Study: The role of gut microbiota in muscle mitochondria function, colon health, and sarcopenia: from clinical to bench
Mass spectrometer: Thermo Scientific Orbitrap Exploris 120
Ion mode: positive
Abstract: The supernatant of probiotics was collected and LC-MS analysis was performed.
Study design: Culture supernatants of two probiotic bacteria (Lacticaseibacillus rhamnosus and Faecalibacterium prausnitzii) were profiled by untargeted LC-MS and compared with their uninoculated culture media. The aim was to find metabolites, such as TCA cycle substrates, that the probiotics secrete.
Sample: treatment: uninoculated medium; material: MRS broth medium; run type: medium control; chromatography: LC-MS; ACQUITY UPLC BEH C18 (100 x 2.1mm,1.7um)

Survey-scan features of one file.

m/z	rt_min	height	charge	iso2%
669.1	1.26	7.0e5	-	-
651.4	1.27	3.5e6	-	-
627.1	1.27	2.1e6	-	-
126.1	1.27	1.6e6	-	-
192.1	1.27	9.2e5	-	-
375.1	1.27	8.8e5	-	-
656.1	1.27	8.5e5	-	-
626.7	1.27	8.3e5	-	-
298.2	1.27	8.1e5	-	-
156.1	1.27	6.6e5	-	-
282.1	1.27	6.1e5	-	-
186.1	1.28	7.9e6	1	-
916.1	1.28	3.1e6	-	-
936.1	1.28	2.2e6	-	-
935.6	1.28	2.0e6	-	-
950.6	1.28	1.4e6	-	-
973.6	1.28	1.0e6	-	-
400.2	1.28	1.0e6	-	-
1002.1	1.28	7.8e5	-	-
941.6	1.28	7.3e5	-	-
954.6	1.28	6.8e5	-	-
985.6	1.28	6.6e5	-	-
255.1	1.28	6.2e5	-	-
1016.7	1.28	6.1e5	-	-
233.1	1.29	2.8e6	1	-
631.8	1.29	1.5e6	-	-
951.1	1.29	1.5e6	-	-
994.6	1.29	1.1e6	-	-
688.4	1.29	1.1e6	-	-
501.3	1.29	1.1e6	-	-
684.1	1.29	9.5e5	-	-
849.6	1.29	9.2e5	-	-
640.8	1.29	7.9e5	-	-
598.1	1.29	7.2e5	-	-
391.2	1.29	6.1e5	-	-
698.5	1.29	5.8e5	-	-
801.5	1.29	5.6e5	-	-
684.5	1.29	5.6e5	-	-
932.1	1.32	8.5e5	-	-
278.1	1.33	5.9e6	-	-
261.1	1.33	1.2e6	-	-
973.1	1.33	8.4e5	-	-
113.0	1.34	4.5e6	-	-
989.1	1.34	1.0e6	-	-
939.6	1.34	8.3e5	-	-
954.1	1.34	8.1e5	-	-
852.5	1.34	5.5e5	-	-
230.1	1.35	6.1e5	-	-
86.1	1.36	4.4e6	-	-
87.0	1.36	4.0e6	-	-
191.2	1.37	3.5e6	-	-
201.1	1.38	1.9e6	-	-
155.1	1.38	1.7e6	-	-
553.3	1.38	8.9e5	-	-
287.0	1.38	5.2e5	-	-
713.1	1.39	3.9e6	-	-
711.1	1.39	3.7e6	-	-
715.1	1.39	3.2e6	-	-
169.1	1.39	2.6e6	-	-
338.0	1.39	2.2e6	-	-
709.1	1.39	1.8e6	-	-
717.1	1.39	1.8e6	-	-
340.0	1.39	1.8e6	-	-
468.3	1.39	1.7e6	-	-
200.1	1.39	1.5e6	-	-
177.0	1.39	1.4e6	-	-
179.0	1.39	1.3e6	-	-
285.0	1.39	1.2e6	-	-
336.1	1.39	1.1e6	-	-
342.0	1.39	8.2e5	-	-
243.1	1.39	7.5e5	-	-
283.0	1.39	6.2e5	-	-
648.4	1.39	5.3e5	-	-
194.1	1.40	1.6e6	-	-
332.1	1.40	1.6e6	-	-
238.1	1.40	1.5e6	-	-
1006.6	1.40	7.6e5	-	-
984.1	1.40	7.3e5	-	-
151.1	1.42	7.5e6	1	-
916.6	1.42	3.8e6	1	30
961.6	1.42	1.6e6	-	-
249.1	1.42	1.3e6	-	-
241.1	1.42	5.5e5	-	-
1024.7	1.43	7.9e6	1	13
824.5	1.43	6.9e6	1	-
1000.6	1.43	4.9e6	1	-
960.1	1.43	4.4e6	1	16
946.1	1.43	2.1e6	-	-
966.6	1.43	2.1e6	-	-
989.6	1.43	1.8e6	-	-
968.1	1.43	1.7e6	-	-
989.1	1.43	1.5e6	-	-
968.6	1.43	1.4e6	-	-
936.1	1.43	1.3e6	-	-
1028.6	1.43	9.0e5	-	-
1032.7	1.43	7.5e5	1	-
106.5	1.43	6.9e5	-	-
976.1	1.43	6.8e5	-	-
1048.7	1.43	6.5e5	-	-
175.0	1.43	5.8e5	-	-
250.1	1.44	5.4e6	-	-
1007.1	1.44	1.0e6	-	-
805.0	1.44	6.2e5	-	-
105.1	1.45	2.0e6	-	-
422.3	1.45	1.4e6	-	-
642.4	1.45	6.6e5	-	-
960.1	1.46	3.2e6	-	-
122.1	1.46	2.1e6	-	-
1011.6	1.46	1.3e6	-	-
975.6	1.46	8.5e5	-	-
557.3	1.46	7.7e5	-	-
159.0	1.47	3.9e6	-	-
324.1	1.47	2.8e6	1	-
1026.2	1.47	2.6e6	-	-
105.1	1.47	2.3e6	-	-
673.8	1.47	1.5e6	-	-
990.1	1.47	1.2e6	-	-
964.1	1.47	9.8e5	-	-
221.1	1.47	7.3e5	-	-
295.1	1.47	5.9e5	-	-
843.0	1.48	1.8e6	-	-
982.6	1.48	1.5e6	1	-
910.6	1.48	1.1e6	-	-
207.1	1.48	9.9e5	-	-
183.1	1.48	9.4e5	-	-
963.6	1.48	7.9e5	-	-
412.7	1.48	7.0e5	-	-
73.3	1.48	6.5e5	-	-
204.1	1.48	6.5e5	-	-
1106.2	1.48	5.6e5	-	-
962.6	1.48	5.4e5	-	-
910.1	1.49	1.6e6	-	-
979.6	1.49	1.3e6	-	-
932.1	1.49	1.1e6	-	-
849.1	1.49	6.7e5	-	-
985.6	1.50	1.4e6	-	-
986.1	1.50	1.4e6	-	-
958.1	1.50	1.3e6	-	-
1008.1	1.50	1.0e6	-	-
1029.6	1.50	8.5e5	-	-
964.6	1.50	7.8e5	-	-
987.6	1.50	7.4e5	-	-
1007.6	1.50	6.8e5	-	-
990.1	1.50	6.2e5	-	-
684.1	1.50	6.1e5	-	-
830.5	1.50	5.3e5	-	-
688.4	1.51	1.9e6	-	-
900.6	1.51	8.3e5	-	-
974.3	1.51	7.2e5	-	-
1005.1	1.51	5.6e5	-	-
185.1	1.53	6.9e6	-	-
272.1	1.54	4.4e6	-	-
231.1	1.54	7.6e5	-	-
151.1	1.55	5.4e6	-	-
651.4	1.55	2.6e6	-	-
719.8	1.55	1.4e6	-	-
652.1	1.55	1.0e6	-	-
423.8	1.55	9.7e5	-	-
401.3	1.55	8.9e5	-	-
73.3	1.55	8.4e5	-	-
627.7	1.55	6.9e5	-	-
669.1	1.55	6.0e5	-	-
489.8	1.56	7.3e6	-	-
974.0	1.56	1.5e6	-	-
945.1	1.56	1.5e6	-	-
974.3	1.56	1.3e6	-	-
980.1	1.56	9.6e5	-	-
699.5	1.56	7.9e5	-	-
603.1	1.56	7.5e5	-	-
670.1	1.56	7.0e5	-	-
683.8	1.56	6.9e5	-	-
932.6	1.56	5.6e5	-	-
154.1	1.57	6.5e6	1	-
650.8	1.57	2.6e6	1	-
659.1	1.57	2.0e6	-	-
215.1	1.57	1.9e6	-	-
111.1	1.57	1.9e6	-	-
974.7	1.57	1.3e6	-	-
301.1	1.57	1.2e6	-	-
627.4	1.57	1.1e6	-	-
143.1	1.57	6.6e5	-	-
965.3	1.57	5.6e5	-	-
951.0	1.57	5.3e5	-	-
673.8	1.58	2.6e6	-	-
627.1	1.58	1.6e6	-	-
695.8	1.58	1.3e6	1	-
914.6	1.58	1.1e6	-	-
243.1	1.58	1.1e6	-	-
603.4	1.58	7.0e5	-	-
988.3	1.58	6.7e5	-	-
684.4	1.58	6.5e5	-	-
945.3	1.58	5.8e5	-	-
674.1	1.59	2.9e6	-	-
659.4	1.59	2.2e6	-	-
666.4	1.59	2.0e6	-	-
865.0	1.59	2.0e6	-	-
705.1	1.59	1.9e6	-	-
932.1	1.59	1.2e6	-	-
75.0	1.59	1.1e6	-	-
647.4	1.59	9.1e5	-	-
954.1	1.59	8.7e5	1	-
960.3	1.59	7.0e5	-	-
973.3	1.59	6.9e5	-	-
975.3	1.59	6.3e5	1	-
434.8	1.59	6.2e5	-	-
698.5	1.59	6.2e5	-	-
823.5	1.59	5.3e5	-	-
545.3	1.59	5.2e5	-	-
965.0	1.59	5.2e5	-	-
665.8	1.60	3.8e6	-	-
666.1	1.60	3.3e6	-	-
989.0	1.60	1.8e6	1	-
989.3	1.60	1.6e6	1	-
989.1	1.60	1.5e6	1	-
1001.6	1.60	1.2e6	-	-
1004.7	1.60	1.1e6	1	-
662.1	1.60	8.5e5	-	-
922.6	1.60	8.2e5	-	-
1044.6	1.60	8.1e5	-	-
980.1	1.60	7.3e5	-	-
975.0	1.60	7.2e5	1	-
699.1	1.60	7.1e5	-	-
534.3	1.60	6.1e5	-	-
1008.2	1.60	6.0e5	-	-
1039.2	1.60	5.9e5	-	-
923.1	1.60	5.5e5	-	-
885.6	1.60	5.5e5	-	-
696.4	1.60	5.4e5	-	-
690.5	1.61	2.5e6	-	-
887.1	1.61	2.4e6	-	-
967.1	1.61	1.9e6	-	-
642.1	1.61	1.8e6	-	-
196.1	1.61	7.6e5	-	-
946.1	1.61	7.3e5	-	-
162.1	1.61	6.6e5	-	-
612.1	1.61	6.3e5	-	-
1038.7	1.61	6.0e5	1	-
965.6	1.61	5.7e5	-	-
642.8	1.61	5.4e5	-	-
214.1	1.63	6.4e6	-	-
618.1	1.63	7.7e5	-	-
156.1	1.64	3.2e6	-	-
75.1	1.64	1.8e6	-	-
364.2	1.64	8.1e5	-	-
158.1	1.65	2.7e6	-	-
642.4	1.65	8.2e5	-	-
990.6	1.65	5.7e5	-	-
174.1	1.65	5.7e5	-	-
313.1	1.65	5.4e5	-	-
465.8	1.66	7.9e6	-	-
511.8	1.66	4.6e6	1	-
665.1	1.66	3.5e6	-	-
665.4	1.66	3.3e6	-	-
864.6	1.66	2.0e6	1	-
641.8	1.66	1.8e6	-	-
988.6	1.66	1.4e6	-	-
691.4	1.66	1.2e6	-	-
988.0	1.66	1.1e6	-	-
930.6	1.66	1.1e6	-	-
76.6	1.66	1.1e6	-	-
311.1	1.66	1.1e6	-	-
271.2	1.66	9.3e5	-	-
1012.2	1.66	9.1e5	-	-
1017.7	1.66	8.8e5	-	-
995.0	1.66	8.5e5	1	-
1016.7	1.66	8.1e5	-	-
555.8	1.66	7.3e5	-	-
666.8	1.66	7.2e5	-	-
1002.3	1.66	6.8e5	-	-
481.3	1.66	6.8e5	-	-
1002.2	1.66	6.2e5	-	-
344.3	1.67	7.7e6	1	-
680.8	1.67	2.8e6	-	-
680.1	1.67	2.7e6	1	-
688.4	1.67	2.3e6	-	-
688.8	1.67	2.2e6	-	-
656.4	1.67	1.8e6	-	-
657.1	1.67	9.7e5	-	-
994.7	1.67	8.3e5	-	-
696.1	1.67	5.7e5	-	-
995.3	1.67	5.2e5	1	-
659.1	1.68	6.2e5	-	-
330.2	1.68	5.6e5	-	-
1046.7	1.69	5.4e6	-	-
680.4	1.69	4.6e6	1	-
679.8	1.69	3.0e6	-	-
656.8	1.69	1.8e6	-	-
912.5	1.69	1.7e6	1	-
224.1	1.69	1.6e6	-	-
1003.3	1.69	1.6e6	1	-
1018.0	1.69	1.5e6	1	-
1018.7	1.69	1.5e6	-	-
749.2	1.69	7.8e5	-	-
763.5	1.69	7.8e5	-	-
1032.0	1.69	6.9e5	-	-
1008.7	1.69	6.7e5	-	-
684.8	1.69	6.6e5	-	-
127.1	1.69	6.5e5	-	-
366.2	1.69	6.3e5	-	-
1060.7	1.69	5.8e5	-	-
940.1	1.69	5.3e5	-	-
190.1	1.69	5.3e5	-	-
987.3	1.69	5.3e5	-	-
257.1	1.70	4.3e6	-	-
242.1	1.70	4.1e6	-	-
886.6	1.70	2.1e6	-	-
703.1	1.70	1.9e6	-	-
1018.3	1.70	1.7e6	-	-
930.6	1.70	1.2e6	-	-
632.4	1.70	9.5e5	-	-
78.2	1.70	9.5e5	-	-
685.1	1.70	9.1e5	-	-
735.1	1.70	8.9e5	-	-
534.3	1.70	8.6e5	-	-
661.8	1.70	8.0e5	-	-
976.1	1.70	7.3e5	-	-
713.1	1.70	7.1e5	-	-
1023.7	1.70	6.8e5	-	-
1045.7	1.70	6.4e5	-	-
976.6	1.70	6.4e5	-	-
503.3	1.70	5.7e5	-	-
105.1	1.70	5.7e5	-	-
182.1	1.70	5.4e5	-	-
768.2	1.70	5.4e5	-	-
713.5	1.70	5.3e5	-	-
1046.1	1.70	5.2e5	-	-
994.3	1.70	5.2e5	-	-
939.6	1.71	6.3e5	-	-
1047.2	1.72	5.4e6	1	-
275.2	1.72	2.2e6	-	-
1010.6	1.72	1.3e6	-	-
1011.1	1.72	1.1e6	-	-
952.6	1.72	8.9e5	-	-
297.2	1.72	7.8e5	-	-
1017.3	1.72	6.5e5	-	-
1026.7	1.72	5.9e5	-	-
1034.7	1.72	5.5e5	-	-
1009.0	1.72	5.2e5	-	-
993.7	1.72	5.2e5	-	-
597.9	1.74	8.2e5	-	-
1019.3	1.74	5.4e5	-	-
151.1	1.75	1.1e6	-	-
1017.0	1.75	6.4e5	-	-
1023.3	1.75	5.2e5	1	-
575.9	1.76	7.9e6	-	-
533.3	1.76	4.8e6	-	-
213.1	1.76	4.2e6	-	-
1069.2	1.76	3.9e6	1	-
762.5	1.76	3.6e6	-	-
1047.7	1.76	3.4e6	1	-
137.1	1.76	3.4e6	-	-
533.8	1.76	3.1e6	-	-
695.5	1.76	2.7e6	-	-
694.8	1.76	2.7e6	-	-
694.4	1.76	2.7e6	-	-
187.1	1.76	2.6e6	-	-
710.1	1.76	2.4e6	-	-
908.6	1.76	2.2e6	-	-
164.1	1.76	2.0e6	-	-
718.1	1.76	2.0e6	-	-
717.8	1.76	1.8e6	-	-
1033.4	1.76	1.7e6	1	-
671.1	1.76	1.6e6	-	-
1033.7	1.76	1.4e6	-	-
1048.2	1.76	1.3e6	-	-
865.0	1.76	1.3e6	-	-
956.6	1.76	1.1e6	1	-
959.2	1.76	1.0e6	-	-
626.7	1.76	1.0e6	-	-
258.1	1.76	9.3e5	-	-
1011.7	1.76	8.9e5	-	-
1033.2	1.76	8.9e5	1	-
1055.7	1.76	7.4e5	-	-
1032.3	1.76	6.9e5	-	-
778.1	1.76	6.0e5	-	-
728.8	1.76	5.6e5	-	-
779.5	1.76	5.5e5	-	-
1009.7	1.76	5.3e5	-	-
779.3	1.76	5.3e5	-	-
209.1	1.77	6.3e6	1	-
695.1	1.77	3.5e6	-	-
1068.7	1.77	3.2e6	1	-
488.3	1.77	2.9e6	-	-
671.4	1.77	1.7e6	-	-
1033.0	1.77	1.6e6	1	-
142.0	1.77	1.4e6	-	-
710.5	1.77	1.4e6	-	-
975.6	1.77	1.2e6	-	-
460.3	1.77	1.1e6	-	-
705.8	1.77	1.1e6	-	-
79.9	1.77	7.9e5	-	-
1009.3	1.77	7.8e5	-	-
800.5	1.77	7.1e5	-	-
408.2	1.77	6.9e5	-	-
160.1	1.77	6.9e5	-	-
998.1	1.77	6.4e5	-	-
1034.1	1.77	6.0e5	-	-
701.1	1.77	6.0e5	-	-
742.5	1.77	5.2e5	-	-
292.1	1.78	5.5e6	1	-
